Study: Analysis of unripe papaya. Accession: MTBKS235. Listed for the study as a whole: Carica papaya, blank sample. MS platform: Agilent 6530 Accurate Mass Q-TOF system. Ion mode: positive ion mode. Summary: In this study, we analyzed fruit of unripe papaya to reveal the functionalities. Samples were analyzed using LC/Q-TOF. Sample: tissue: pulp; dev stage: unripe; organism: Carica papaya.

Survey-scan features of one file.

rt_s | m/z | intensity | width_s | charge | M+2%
2021 | 513.415 | 1.6e3 | 6 | - | -
2021 | 462.341 | 1.4e3 | 7 | - | -
2021 | 467.298 | 1.4e3 | 6 | - | -
2021 | 240.132 | 1.3e3 | 3 | - | -
2022 | 427.312 | 1.4e3 | 1 | - | -
2022 | 340.391 | 2.3e3 | 10 | 1 | -
2023 | 785.583 | 3.6e3 | 51 | - | -
2023 | 172.097 | 2.4e3 | 12 | - | -
2023 | 205.087 | 1.9e3 | 2 | - | -
2024 | 205.143 | 1.2e3 | 3 | - | -
2024 | 254.250 | 1.4e3 | 3 | - | -
2024 | 421.326 | 1.3e3 | 2 | - | -
2024 | 193.144 | 1.2e3 | 5 | - | -
2025 | 760.580 | 1.5e3 | 3 | - | -
2025 | 205.083 | 2.0e3 | 2 | - | -
2025 | 293.175 | 2.9e3 | 7 | 1 | -
2025 | 418.292 | 1.4e3 | 2 | - | -
2025 | 449.328 | 1.2e3 | 2 | - | -
2026 | 107.070 | 2.4e3 | 12 | - | -
2026 | 405.300 | 1.3e3 | 6 | - | -
2027 | 449.333 | 1.2e3 | 1 | - | -
2027 | 172.100 | 1.8e3 | 3 | - | -
2027 | 240.134 | 1.3e3 | 6 | - | -
2028 | 280.160 | 1.3e3 | 8 | - | -
2028 | 421.319 | 1.4e3 | 10 | - | -
2028 | 275.255 | 1.9e3 | 12 | - | -
2028 | 230.245 | 1.3e3 | 19 | - | -
2029 | 369.122 | 1.7e3 | 9 | - | -
2030 | 391.283 | 2.6e3 | 15 | - | -
2030 | 270.170 | 1.3e3 | 10 | - | -
2031 | 405.299 | 1.6e3 | 2 | - | -
2031 | 488.386 | 1.2e3 | 3 | - | -
2031 | 449.327 | 1.2e3 | 3 | - | -
2031 | 441.296 | 1.7e3 | 3 | 1 | -
2031 | 244.189 | 1.4e3 | 8 | - | -
2032 | 172.096 | 2.1e3 | 18 | - | -
2032 | 427.307 | 1.5e3 | 3 | - | -
2032 | 205.085 | 2.2e3 | 14 | - | -
2033 | 193.143 | 1.3e3 | 32 | - | -
2033 | 287.220 | 2.7e3 | 8 | - | -
